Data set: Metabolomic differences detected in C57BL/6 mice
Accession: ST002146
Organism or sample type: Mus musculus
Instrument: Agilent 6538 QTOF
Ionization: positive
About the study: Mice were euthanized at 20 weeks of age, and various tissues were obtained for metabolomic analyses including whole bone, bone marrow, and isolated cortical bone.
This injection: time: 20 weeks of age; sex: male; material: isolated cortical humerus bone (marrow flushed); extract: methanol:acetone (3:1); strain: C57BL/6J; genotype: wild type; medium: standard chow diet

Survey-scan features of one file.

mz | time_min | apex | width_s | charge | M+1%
197.133 | 7.40 | 2.1e3 | 15 | - | -
639.325 | 7.40 | 1.5e3 | 8 | - | -
331.160 | 7.40 | 1.4e3 | 8 | - | -
150.933 | 7.40 | 1.3e3 | 22 | - | -
263.109 | 7.43 | 2.5e3 | 25 | - | -
239.002 | 7.43 | 2.2e3 | 19 | - | -
206.885 | 7.43 | 1.3e3 | 22 | - | -
285.089 | 7.45 | 3.8e3 | 53 | - | -
245.095 | 7.45 | 1.4e3 | 11 | - | -
201.029 | 7.45 | 1.4e3 | 15 | - | -
212.100 | 7.47 | 7.9e3 | 49 | - | -
166.092 | 7.47 | 4.1e3 | 12 | - | -
107.056 | 7.47 | 2.4e3 | 22 | - | -
248.049 | 7.47 | 2.1e3 | 20 | - | -
129.929 | 7.47 | 2.0e3 | 8 | - | -
194.854 | 7.47 | 1.5e3 | 35 | - | -
180.109 | 7.47 | 1.4e3 | 33 | - | -
591.317 | 7.47 | 1.4e3 | 15 | - | -
616.312 | 7.47 | 1.4e3 | 11 | - | -
243.893 | 7.47 | 1.3e3 | 48 | - | -
126.101 | 7.49 | 9.0e3 | 49 | - | -
242.126 | 7.49 | 5.5e3 | 49 | - | -
194.088 | 7.49 | 2.2e3 | 26 | - | -
609.295 | 7.49 | 1.6e3 | 5 | - | -
181.105 | 7.49 | 1.5e3 | 49 | - | -
153.060 | 7.52 | 8.4e3 | 54 | - | -
227.111 | 7.52 | 5.3e3 | 56 | - | -
670.869 | 7.52 | 3.6e3 | 5 | 2 | 50
454.572 | 7.52 | 3.4e3 | 7 | 3 | 84
455.247 | 7.52 | 1.7e3 | 10 | - | -
263.104 | 7.54 | 2.7e3 | 33 | - | -
761.388 | 7.54 | 1.7e3 | 10 | - | -
172.856 | 7.54 | 1.6e3 | 22 | - | -
677.352 | 7.54 | 1.6e3 | 11 | - | -
342.064 | 7.54 | 1.6e3 | 30 | - | -
249.091 | 7.54 | 1.2e3 | 19 | - | -
214.915 | 7.56 | 9.8e3 | 101 | - | -
126.961 | 7.56 | 7.9e3 | 86 | - | -
204.884 | 7.56 | 5.8e3 | 108 | - | -
200.034 | 7.56 | 3.4e3 | 26 | - | -
104.951 | 7.56 | 2.1e3 | 16 | - | -
169.113 | 7.56 | 2.1e3 | 22 | - | -
135.053 | 7.56 | 1.5e3 | 12 | - | -
250.091 | 7.56 | 1.2e3 | 19 | - | -
234.119 | 7.58 | 3.5e3 | 12 | - | -
331.020 | 7.58 | 2.1e3 | 41 | - | -
380.110 | 7.58 | 2.1e3 | 14 | - | -
149.935 | 7.58 | 2.0e3 | 86 | - | -
132.928 | 7.58 | 1.7e3 | 11 | - | -
185.058 | 7.61 | 5.9e3 | 26 | - | -
191.072 | 7.61 | 5.7e3 | 56 | - | -
125.984 | 7.61 | 4.0e3 | 86 | - | -
232.886 | 7.61 | 1.6e3 | 35 | - | -
379.229 | 7.61 | 1.6e3 | 18 | - | -
361.177 | 7.61 | 1.2e3 | 18 | - | -
120.968 | 7.63 | 5.4e3 | 15 | - | -
166.128 | 7.63 | 3.0e3 | 138 | - | -
640.310 | 7.63 | 2.1e3 | 18 | - | -
210.084 | 7.63 | 1.8e3 | 52 | - | -
221.874 | 7.63 | 1.7e3 | 90 | - | -
116.970 | 7.63 | 1.6e3 | 8 | - | -
245.095 | 7.63 | 1.4e3 | 7 | - | -
268.040 | 7.63 | 1.3e3 | 15 | - | -
707.440 | 7.63 | 1.2e3 | 12 | - | -
141.953 | 7.65 | 6.0e3 | 210 | - | -
148.974 | 7.65 | 2.1e3 | 22 | - | -
197.886 | 7.65 | 2.0e3 | 16 | - | -
318.871 | 7.65 | 1.8e3 | 41 | - | -
222.854 | 7.65 | 1.7e3 | 60 | - | -
305.154 | 7.68 | 2.4e3 | 52 | - | -
184.878 | 7.68 | 1.3e3 | 8 | - | -
114.955 | 7.70 | 5.2e3 | 226 | - | -
692.378 | 7.70 | 4.3e3 | 8 | 2 | 64
197.133 | 7.70 | 2.2e3 | 19 | - | -
534.596 | 7.70 | 2.1e3 | 20 | 3 | 91
1049.489 | 7.70 | 1.5e3 | 16 | 1 | 91
241.877 | 7.70 | 1.5e3 | 19 | - | -
700.372 | 7.70 | 1.5e3 | 10 | - | -
689.901 | 7.70 | 1.5e3 | 7 | - | -
215.134 | 7.70 | 1.5e3 | 18 | - | -
469.252 | 7.72 | 4.1e3 | 10 | 3 | 78
536.238 | 7.72 | 3.2e3 | 18 | 2 | 67
107.070 | 7.72 | 1.8e3 | 14 | - | -
129.933 | 7.72 | 1.4e3 | 14 | - | -
269.015 | 7.72 | 1.3e3 | 19 | - | -
230.884 | 7.74 | 7.4e3 | 168 | - | -
129.098 | 7.74 | 5.3e3 | 65 | - | -
171.091 | 7.74 | 2.3e3 | 42 | - | -
144.923 | 7.74 | 1.7e3 | 12 | - | -
128.140 | 7.74 | 1.4e3 | 19 | - | -
189.154 | 7.77 | 6.8e3 | 22 | - | -
258.985 | 7.77 | 1.4e3 | 26 | - | -
121.964 | 7.77 | 1.4e3 | 15 | - | -
176.889 | 7.77 | 1.4e3 | 23 | - | -
248.049 | 7.79 | 2.2e3 | 34 | - | -
197.891 | 7.79 | 2.1e3 | 26 | - | -
289.119 | 7.79 | 1.7e3 | 8 | - | -
391.174 | 7.79 | 1.6e3 | 11 | - | -
211.138 | 7.79 | 1.4e3 | 16 | - | -
376.093 | 7.81 | 2.3e3 | 12 | - | -
